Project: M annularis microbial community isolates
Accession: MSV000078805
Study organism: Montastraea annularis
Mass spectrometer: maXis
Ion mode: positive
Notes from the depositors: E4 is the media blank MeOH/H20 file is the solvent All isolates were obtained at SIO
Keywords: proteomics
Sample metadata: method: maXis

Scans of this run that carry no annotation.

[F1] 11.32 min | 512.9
129.2	648
176.0	395
181.9	637
223.9	417
227.0	483
227.1	439
242.9	439
250.1	362
306.9	406
314.9	450
322.9	373
323.2	329
345.2	373
354.9	472
362.9	395
379.9	505
406.7	736
408.8	329
430.9	373
465.2	450
470.2	384
504.0	351
510.2	483
510.3	999
510.8	406
511.3	494
511.3	944
513.2	516

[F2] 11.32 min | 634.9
129.7	265
159.0	524
227.0	999
244.2	356
250.7	363
252.9	251
266.0	370
266.9	293
279.2	245
295.5	251
362.9	259
363.0	300
381.8	321
389.8	321
399.2	272
413.2	251
430.9	755
431.9	391
460.9	300
463.8	300
480.8	272
482.8	251
502.8	335
571.8	293
575.4	321
631.5	335
633.1	286
633.4	286

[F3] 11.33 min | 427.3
147.1	361
159.0	552
190.2	438
211.8	333
227.0	999
227.0	542
228.0	257
284.3	400
294.9	380
300.9	428
311.3	371
315.2	419
341.2	380
343.1	352
344.8	257
357.2	485
358.1	285
360.9	352
360.9	266
362.9	400
380.9	276
390.2	247
416.1	361
424.8	400
425.3	447
425.4	695
425.7	219
427.3	599

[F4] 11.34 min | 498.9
159.0	393
161.1	79
174.1	90
175.5	98
224.9	90
226.7	104
226.9	117
227.0	999
228.0	104
249.0	82
294.9	74
322.9	150
323.9	87
357.1	98
361.9	96
362.9	355
363.9	166
366.9	82
371.9	76
455.1	96
456.8	85
466.3	117
495.3	109
496.3	123
496.8	142
497.2	104
497.4	106
498.8	98

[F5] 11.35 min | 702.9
115.1	419
159.0	669
185.9	314
226.9	669
345.0	282
358.7	354
362.2	282
362.9	290
363.9	419
430.9	999
435.2	354
444.9	290
460.8	379
498.9	346
522.8	467
589.8	644
591.9	322
600.8	298
633.4	306
634.7	282
638.7	387
656.9	290
657.1	298
658.9	298
669.6	330
674.7	282
689.0	290
702.5	435

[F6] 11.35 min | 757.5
195.1	304
216.9	348
227.0	275
234.9	326
252.2	304
256.2	427
352.9	290
362.9	282
370.9	304
418.8	326
420.9	485
444.8	275
476.8	311
491.8	261
527.7	268
548.7	304
570.8	297
575.9	282
625.0	261
631.3	275
636.5	268
644.9	326
667.8	413
673.2	319
694.1	369
721.5	297
755.5	275
757.6	999

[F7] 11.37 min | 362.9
115.4	227
127.3	182
130.0	74
138.1	233
149.0	159
158.5	176
159.0	937
159.0	340
160.8	182
222.5	165
222.9	34
227.0	999
228.9	170
239.9	221
283.9	97
300.9	227
307.0	284
359.0	136
360.4	176
361.1	233
363.2	187
363.2	255
363.3	159

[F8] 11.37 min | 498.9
115.7	108
126.4	108
127.2	93
137.6	106
155.5	98
159.0	106
226.9	999
240.0	125
246.7	101
265.3	120
270.8	108
294.9	169
323.9	110
347.8	108
362.9	321
371.5	101
372.3	108
390.8	157
430.9	108
455.1	103
456.8	98
457.1	108
460.3	98
496.3	199
496.8	101
497.4	172
498.8	113
499.2	101

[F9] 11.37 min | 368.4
121.5	27
130.0	251
159.0	262
233.9	295
252.9	126
256.9	218
282.9	65
301.9	213
324.3	186
330.2	240
364.2	175
366.3	169
368.3	175
368.4	999
368.5	142
368.6	235
368.6	60
368.7	109

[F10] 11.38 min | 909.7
227.0	455
321.5	309
398.9	294
438.1	279
444.8	316
498.8	338
535.0	389
552.4	287
566.9	345
582.3	411
593.9	316
621.8	367
633.1	323
664.7	279
684.8	330
710.6	309
727.2	330
734.8	507
801.8	287
808.2	397
813.8	294
820.8	330
837.7	301
845.2	345
846.7	323
848.1	323
864.9	309
909.6	999

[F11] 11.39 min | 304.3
122.1	148
130.0	190
156.9	55
187.4	17
204.9	72
206.1	100
211.7	103
212.2	193
239.1	96
256.9	124
279.1	121
302.3	62
304.1	162
304.3	999
304.5	65
304.6	41

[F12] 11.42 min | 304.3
167.0	150
175.6	125
179.0	103
212.2	139
213.2	136
224.8	96
253.5	125
263.4	57
294.0	114
301.1	100
302.1	103
302.2	121
302.4	50
302.5	96
304.2	161
304.2	93
304.3	999

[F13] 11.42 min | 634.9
148.8	450
159.0	847
215.0	311
219.1	344
226.9	999
258.5	357
283.2	238
362.9	549
368.3	284
378.5	271
430.9	483
431.0	265
432.9	245
438.8	245
465.2	251
469.9	318
498.9	893
500.9	258
559.3	278
567.3	291
572.8	245
582.4	404
598.3	258
600.9	251
620.7	265
632.4	251
632.6	271
633.1	423

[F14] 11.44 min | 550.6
164.2	95
174.5	97
227.2	84
240.9	75
243.9	65
266.0	69
296.3	80
348.9	92
352.9	97
363.9	90
392.9	94
413.3	105
441.4	79
458.8	65
461.8	80
462.8	77
477.9	80
483.8	67
529.2	79
538.4	69
547.4	67
548.0	110
548.3	99
548.8	144
550.3	65
550.3	92
550.5	71
550.6	999

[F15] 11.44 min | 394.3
108.0	92
126.6	125
134.1	128
156.4	86
189.0	117
199.7	64
210.1	83
215.5	81
216.2	125
252.2	109
257.9	78
261.9	114
270.5	131
283.1	92
301.2	122
301.9	92
322.3	111
323.3	106
328.1	156
337.0	111
339.1	125
349.9	86
378.3	86
392.2	103
392.2	67
392.3	117
394.2	145
394.3	999

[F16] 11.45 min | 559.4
159.0	224
216.9	224
222.9	421
224.4	279
227.0	320
240.9	544
288.9	231
303.2	231
332.9	238
348.9	245
352.9	238
354.9	428
355.1	272
362.9	353
376.9	231
378.9	245
386.9	306
420.9	306
490.3	258
493.1	285
497.8	231
534.7	279
556.9	279
557.4	224
557.4	741
557.7	326
559.4	999
559.7	251

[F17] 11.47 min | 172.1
154.1	255
155.1	261
158.1	229
159.1	333
160.1	268
172.1	999
172.3	261

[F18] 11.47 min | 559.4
135.0	442
159.0	365
162.4	317
181.9	413
216.9	586
222.9	375
227.0	336
227.8	423
240.9	346
312.0	384
312.9	346
341.1	365
354.9	701
376.9	586
404.8	375
415.1	336
416.9	384
422.3	336
423.3	327
426.9	403
444.9	480
464.3	442
472.3	500
537.0	461
557.4	413
557.4	999
557.5	336
559.4	663

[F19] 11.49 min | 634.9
140.2	220
159.0	258
198.0	333
204.9	314
227.0	999
268.9	239
294.8	214
295.9	333
320.9	232
352.0	207
353.1	239
362.9	873
378.9	220
379.9	283
415.3	239
430.9	371
437.2	251
453.8	239
482.7	289
530.4	327
567.9	232
569.8	220
571.1	264
578.8	295
631.4	207
633.3	327
634.5	289
635.1	377

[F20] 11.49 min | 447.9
104.1	573
108.0	426
112.8	353
129.0	512
176.0	512
222.9	341
227.0	999
232.9	231
242.9	573
243.9	573
262.9	536
263.9	353
306.9	256
313.9	414
315.0	426
379.1	256
379.2	463
381.3	536
382.6	207
387.2	390
395.5	378
401.0	512
405.1	378
405.3	366
409.3	341
445.3	548
446.3	536

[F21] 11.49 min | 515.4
106.6	277
113.8	520
129.0	319
159.0	730
202.4	369
226.6	344
227.0	529
242.9	453
243.9	386
284.9	369
308.9	327
312.8	336
318.8	344
322.9	336
382.8	361
407.9	470
413.3	504
426.8	353
428.8	411
430.4	277
449.4	277
471.8	285
512.3	294
513.3	327
513.4	638
515.3	302
515.4	999
515.5	277

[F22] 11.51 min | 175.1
128.1	193
135.5	118
140.8	231
145.8	24
148.1	193
157.1	141
158.1	146
159.1	236
160.1	151
161.1	179
173.1	174
173.1	90
175.1	999

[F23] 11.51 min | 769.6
140.2	174
159.0	196
172.1	259
204.1	236
294.9	174
351.9	214
352.8	219
405.9	192
428.3	201
429.3	187
430.9	379
473.8	236
498.9	406
499.9	201
510.8	201
531.8	178
566.9	187
595.7	210
601.3	250
601.3	187
634.3	219
641.1	227
679.3	241
699.7	245
710.6	999
711.6	214
767.7	192
769.6	285

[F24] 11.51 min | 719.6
115.1	640
115.1	796
183.1	765
227.0	749
233.1	905
266.0	780
308.9	702
310.8	734
329.2	812
333.2	656
362.8	749
362.9	859
406.3	734
413.9	702
436.2	765
448.9	796
473.8	656
509.0	718
516.1	827
534.9	780
552.8	765
558.8	765
583.9	890
638.8	905
649.8	671
682.7	687
716.5	983
719.5	999

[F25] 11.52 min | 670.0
159.0	396
227.0	594
266.0	486
271.0	477
273.2	414
357.1	369
362.9	864
374.9	423
394.9	342
434.9	423
463.9	351
464.9	333
468.9	387
498.9	351
537.9	387
556.8	351
577.3	315
580.7	333
604.8	504
605.4	351
666.6	324
667.5	360
667.7	558
669.6	522
669.6	432
669.8	495
669.9	999
670.0	648

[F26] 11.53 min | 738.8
137.1	390
150.1	480
159.0	390
160.0	410
227.0	679
231.0	509
293.1	430
380.8	519
438.3	460
455.4	450
469.9	619
473.9	450
503.1	450
515.3	440
561.3	410
561.8	420
581.8	410
647.7	460
651.4	549
665.3	410
681.6	460
681.8	410
690.7	420
734.5	430
734.5	440
735.5	839
736.5	999
738.6	430

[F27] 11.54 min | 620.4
107.0	401
159.0	366
215.2	437
227.0	366
244.9	464
266.0	339
290.9	410
363.9	482
376.3	401
406.8	330
429.9	330
437.2	366
459.9	401
469.9	428
483.9	401
488.9	366
541.9	508
542.8	419
553.4	482
559.8	419
575.1	410
582.9	384
584.4	999
616.6	526
616.9	348
617.4	437
618.2	490
620.4	401

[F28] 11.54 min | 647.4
174.3	344
176.0	378
213.1	479
227.0	470
252.9	403
276.6	327
279.3	462
280.9	445
311.1	327
340.3	336
349.8	327
382.8	327
430.9	395
444.9	378
446.9	369
452.8	378
466.9	562
507.1	445
534.8	369
556.8	344
584.8	336
610.8	420
617.9	369
644.4	369
644.5	344
645.4	554
645.5	923
647.4	999

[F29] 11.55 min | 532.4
105.0	619
159.0	413
219.2	532
222.9	391
226.9	760
227.1	423
228.0	402
229.0	380
273.2	674
294.9	652
331.2	380
342.9	543
347.9	467
348.9	532
368.3	369
369.9	576
395.0	369
417.9	434
451.8	380
471.8	369
499.4	445
500.9	434
529.4	500
529.4	999
530.4	500
530.5	478
532.4	728
532.5	619

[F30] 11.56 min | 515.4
159.0	782
201.9	423
222.9	467
229.0	402
236.7	521
242.9	532
243.9	369
244.0	467
262.9	445
268.8	413
284.9	358
303.1	521
312.0	456
352.8	434
360.9	380
371.2	369
378.9	391
379.9	348
398.8	402
413.3	467
416.9	358
460.8	662
470.3	500
500.3	380
513.3	391
513.4	597
515.4	999
515.4	380

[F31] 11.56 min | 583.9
97.9	382
133.0	374
171.1	349
174.9	333
205.1	333
227.0	641
243.9	585
271.0	317
278.6	463
338.8	349
352.9	317
362.9	601
379.9	398
430.9	333
444.9	325
447.9	999
468.9	406
490.8	374
492.8	300
515.0	357
515.9	357
521.9	309
539.8	309
549.4	309
553.4	341
557.7	325
581.4	414
583.5	374

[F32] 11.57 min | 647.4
159.0	445
174.9	311
198.0	311
227.0	353
234.7	445
243.9	428
260.9	311
262.9	361
298.6	395
311.0	428
312.9	344
330.9	336
365.3	378
369.9	395
473.1	319
510.3	378
512.9	395
515.9	344
534.8	814
536.8	319
562.4	319
575.4	353
602.8	344
623.4	319
643.6	353
645.2	336
645.5	411
647.4	999

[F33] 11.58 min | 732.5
159.0	290
184.0	327
227.0	333
231.2	284
253.9	247
294.2	265
339.9	278
430.9	265
436.2	654
437.2	500
437.4	271
463.1	259
463.9	290
469.3	370
469.6	333
530.8	271
553.8	296
583.9	247
596.7	247
604.8	253
607.8	290
657.3	271
661.8	271
728.6	284
732.3	321
732.5	999
732.6	444
732.7	265

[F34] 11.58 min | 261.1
101.3	234
126.8	74
133.6	314
190.6	160
207.2	173
218.1	185
222.8	222
242.1	314
244.1	216
259.1	500
259.1	290
261.1	999
261.3	80

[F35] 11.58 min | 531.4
108.0	259
159.0	259
227.0	417
228.0	244
243.9	237
255.9	331
263.0	309
292.2	237
303.1	251
324.9	259
334.2	295
342.8	345
360.2	266
363.2	280
397.2	302
399.2	266
415.9	288
458.4	345
465.2	295
467.8	266
484.0	323
487.8	266
529.4	496
529.4	747
531.3	295
531.4	999
531.4	251
531.5	266

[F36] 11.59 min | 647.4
130.0	454
217.0	383
222.9	474
240.9	535
244.9	464
266.0	424
267.0	444
330.9	394
331.9	676
362.9	434
378.9	383
416.9	444
430.8	404
442.9	474
443.9	444
447.9	424
460.8	383
467.9	404
469.9	394
537.3	404
554.4	444
558.8	414
572.2	373
578.5	394
611.9	404
644.9	394
645.5	878
647.4	999

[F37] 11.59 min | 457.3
129.2	47
130.0	121
167.2	308
185.0	570
195.3	56
234.9	271
262.9	364
266.0	383
324.0	355
329.2	196
374.4	430
409.9	187
413.3	261
413.3	112
415.9	243
419.3	514
431.8	458
451.9	448
452.6	196
453.1	168
454.6	121
455.1	299
455.2	131
455.3	327
455.3	915
455.4	299
457.3	999

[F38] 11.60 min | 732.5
137.7	263
148.5	280
158.8	263
159.0	203
167.0	291
174.1	280
210.0	225
227.0	214
229.2	340
231.0	252
413.3	230
430.9	236
436.2	533
437.2	263
438.2	241
446.3	285
446.9	247
500.8	214
596.3	247
634.9	247
709.4	269
729.4	225
729.5	209
730.5	280
732.4	220
732.5	999
732.6	478
732.8	291

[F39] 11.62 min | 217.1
113.7	60
133.0	58
142.3	98
147.1	68
159.0	70
185.1	67
200.9	104
215.1	81
215.2	46
216.8	54
217.1	999

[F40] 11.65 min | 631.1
153.8	259
159.0	333
227.0	570
232.9	407
246.9	326
270.2	400
272.2	348
298.7	385
325.9	289
336.6	318
356.9	303
362.9	999
430.9	599
491.4	252
493.1	229
496.8	296
497.8	266
580.8	274
582.7	259
593.3	237
597.9	355
627.4	474
628.4	459
628.9	259
629.4	281
630.8	281
631.1	377
631.4	540

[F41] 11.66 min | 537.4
108.0	298
130.0	370
159.0	814
199.0	306
222.9	362
227.0	540
238.9	266
266.0	999
266.0	443
268.7	282
282.3	508
325.6	306
354.2	298
355.9	346
371.2	362
401.9	314
437.9	459
445.1	298
446.3	330
465.8	362
488.2	314
495.3	354
496.3	338
521.8	290
527.1	290
534.4	282
534.5	419
537.3	516

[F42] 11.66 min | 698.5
146.4	262
159.0	312
227.0	999
269.0	283
297.0	347
311.3	297
325.2	255
362.9	418
387.1	283
430.9	312
452.9	340
498.9	255
536.2	276
542.4	283
547.2	262
547.8	297
559.7	305
566.9	630
628.3	312
634.9	269
643.4	283
647.2	305
694.6	411
696.5	283
696.6	630
696.7	340
698.5	297
698.6	482

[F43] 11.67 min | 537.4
133.0	274
178.9	219
227.0	426
243.9	195
266.0	566
267.0	207
268.0	329
270.0	171
270.0	238
285.8	183
325.8	195
330.8	183
362.9	195
402.0	225
422.8	305
445.8	183
454.8	201
471.8	183
475.3	195
488.9	183
489.8	238
491.0	189
534.3	305
534.4	292
537.3	268
537.4	999
537.5	189
537.5	189

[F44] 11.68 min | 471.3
116.1	306
118.3	273
130.0	220
135.0	293
148.9	306
156.8	253
173.1	406
223.1	253
227.0	306
257.9	186
259.5	233
266.0	999
266.0	253
268.3	206
269.0	273
271.0	220
294.9	233
337.9	253
341.8	206
367.0	233
383.2	233
469.3	206
469.3	313
469.4	273
471.1	553
471.2	213
471.3	793
471.4	206

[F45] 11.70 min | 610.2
147.1	281
149.0	505
167.1	270
221.1	443
222.1	511
267.0	387
268.0	264
269.0	466
271.0	471
285.0	645
300.1	247
301.1	275
301.2	253
315.1	298
345.0	270
355.1	999
356.1	326
357.1	432
373.1	253
407.0	258
415.0	303
417.0	342
435.1	303
437.2	309
452.8	264
520.8	427
606.4	258
610.2	438

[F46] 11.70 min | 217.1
134.1	110
152.9	110
157.9	125
174.1	81
175.9	142
200.9	93
202.2	29
217.1	999
217.2	116

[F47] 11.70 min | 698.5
135.0	230
227.0	687
240.9	216
265.2	192
311.3	173
314.2	202
364.5	216
373.2	187
385.2	183
388.9	178
430.9	303
464.9	192
477.9	173
498.9	259
537.5	279
551.5	192
559.6	240
561.1	197
566.9	312
603.3	264
607.8	221
627.9	187
648.8	245
653.0	183
654.3	202
662.4	192
690.4	192
698.5	999

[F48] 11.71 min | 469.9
116.0	220
144.2	291
172.1	260
183.2	39
197.9	315
198.0	362
227.0	220
266.0	999
336.9	275
362.0	236
385.2	236
403.0	236
406.2	205
407.8	165
425.8	244
429.0	220
440.4	102
466.9	197
467.3	346
467.8	440
468.3	488

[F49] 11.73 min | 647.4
135.0	356
191.1	310
227.0	310
227.9	363
290.2	272
297.0	424
311.9	340
330.9	492
330.9	280
379.9	348
442.9	348
444.9	325
508.8	401
538.8	280
558.8	303
601.7	363
602.9	280
605.8	333
611.9	280
628.4	333
640.9	303
644.1	379
644.4	379
645.1	333
645.5	447
645.5	628
647.4	999
647.5	280

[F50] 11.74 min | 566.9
149.1	133
159.0	203
221.9	207
225.0	133
227.0	950
260.6	154
267.0	200
294.9	133
294.9	151
300.9	147
305.0	133
322.9	151
340.9	168
343.2	133
362.9	999
363.9	151
364.9	182
425.2	144
430.9	508
481.8	140
497.1	182
498.9	238
524.8	133
528.3	140
532.3	154
534.3	161
563.4	368
565.2	196

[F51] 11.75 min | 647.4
130.0	276
159.0	655
227.0	317
227.2	317
240.9	324
241.9	289
308.9	455
310.0	338
327.2	303
352.9	282
402.3	276
430.8	269
430.9	427
439.9	324
446.9	358
447.9	331
512.9	331
515.9	289
533.1	303
534.8	310
577.6	269
602.8	351
602.9	303
611.4	276
645.5	613
645.7	344
647.4	999
647.8	289
